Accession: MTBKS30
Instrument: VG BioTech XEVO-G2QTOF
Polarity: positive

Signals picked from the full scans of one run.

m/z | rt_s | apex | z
174.077 | 82 | 1.6e2 | -
172.975 | 82 | 1.5e2 | -
113.966 | 82 | 1.3e2 | -
343.912 | 82 | 1.2e2 | -
198.149 | 82 | 4.0e2 | -
344.089 | 82 | 1.8e2 | -
337.073 | 82 | 1.7e2 | -
291.946 | 84 | 2.4e2 | -
342.176 | 84 | 1.5e2 | -
345.123 | 84 | 1.3e2 | -
308.088 | 84 | 3.5e2 | -
102.054 | 84 | 2.5e2 | -
186.956 | 84 | 1.9e2 | -
308.094 | 84 | 2.8e2 | -
117.054 | 84 | 1.5e2 | -
335.945 | 85 | 1.7e2 | -
381.083 | 85 | 1.8e2 | -
233.979 | 85 | 1.7e2 | -
337.089 | 85 | 1.7e2 | -
352.163 | 85 | 1.3e2 | -
307.081 | 85 | 3.2e2 | -
162.076 | 85 | 3.1e2 | -
145.049 | 85 | 1.7e2 | -
317.020 | 85 | 1.5e2 | -
143.955 | 85 | 1.3e2 | -
110.008 | 86 | 1.6e2 | -
275.050 | 86 | 1.3e2 | -
184.058 | 86 | 1.3e2 | -
382.020 | 86 | 3.4e2 | -
187.939 | 86 | 1.4e2 | -
347.146 | 87 | 2.8e2 | -
438.984 | 87 | 1.4e2 | -
85.028 | 87 | 1.3e2 | -
263.953 | 88 | 2.7e2 | -
302.064 | 88 | 7.2e2 | -
437.978 | 88 | 3.8e2 | -
337.093 | 88 | 2.8e2 | -
247.101 | 88 | 2.6e2 | -
174.113 | 88 | 2.5e2 | -
382.009 | 88 | 2.5e2 | -
137.060 | 88 | 2.3e2 | -
154.084 | 88 | 1.8e2 | -
500.082 | 88 | 1.6e2 | -
175.020 | 88 | 2.0e2 | -
409.026 | 88 | 1.8e2 | -
407.021 | 88 | 1.6e2 | -
182.983 | 88 | 1.5e2 | -
130.022 | 89 | 1.8e2 | -
277.034 | 89 | 1.7e2 | -
287.983 | 89 | 1.3e2 | -
157.013 | 89 | 7.0e2 | -
201.956 | 89 | 6.3e2 | -
335.939 | 89 | 3.5e2 | -
381.078 | 89 | 2.5e2 | -
230.989 | 89 | 2.2e2 | -
382.020 | 89 | 2.2e2 | -
343.919 | 89 | 1.6e2 | -
189.094 | 89 | 1.4e2 | -
111.007 | 90 | 5.3e2 | -
291.952 | 90 | 5.0e2 | -
277.066 | 90 | 1.5e2 | -
409.009 | 90 | 1.4e2 | -
437.971 | 90 | 3.8e2 | -
130.049 | 90 | 2.3e2 | -
344.100 | 90 | 1.6e2 | -
393.983 | 92 | 5.6e2 | 1
344.088 | 92 | 2.0e2 | -
332.134 | 93 | 2.0e2 | -
166.071 | 93 | 1.4e2 | -
193.052 | 93 | 1.2e2 | -
157.011 | 93 | 3.8e2 | -
291.949 | 93 | 4.9e2 | -
147.028 | 93 | 3.2e2 | -
393.988 | 93 | 2.2e2 | -
437.964 | 93 | 1.8e2 | -
264.108 | 94 | 5.0e2 | -
170.079 | 94 | 2.7e2 | -
176.127 | 94 | 1.6e2 | -
232.155 | 94 | 1.6e2 | -
145.049 | 94 | 1.4e2 | -
230.135 | 94 | 1.9e2 | -
198.153 | 94 | 1.6e2 | -
229.163 | 94 | 1.5e2 | -
428.037 | 94 | 1.4e2 | -
344.097 | 94 | 2.8e2 | -
206.010 | 94 | 2.1e2 | -
189.098 | 94 | 1.5e2 | -
174.109 | 95 | 1.4e2 | -
142.087 | 95 | 3.0e2 | -
233.985 | 95 | 1.9e2 | -
113.964 | 95 | 1.7e2 | -
332.127 | 95 | 1.5e2 | -
175.020 | 95 | 1.5e2 | -
146.080 | 95 | 4.2e2 | -
256.130 | 95 | 3.3e2 | -
186.957 | 95 | 2.2e2 | -
158.002 | 96 | 1.8e2 | -
116.070 | 96 | 1.7e2 | -
265.115 | 96 | 1.4e2 | -
148.055 | 96 | 1.3e2 | -
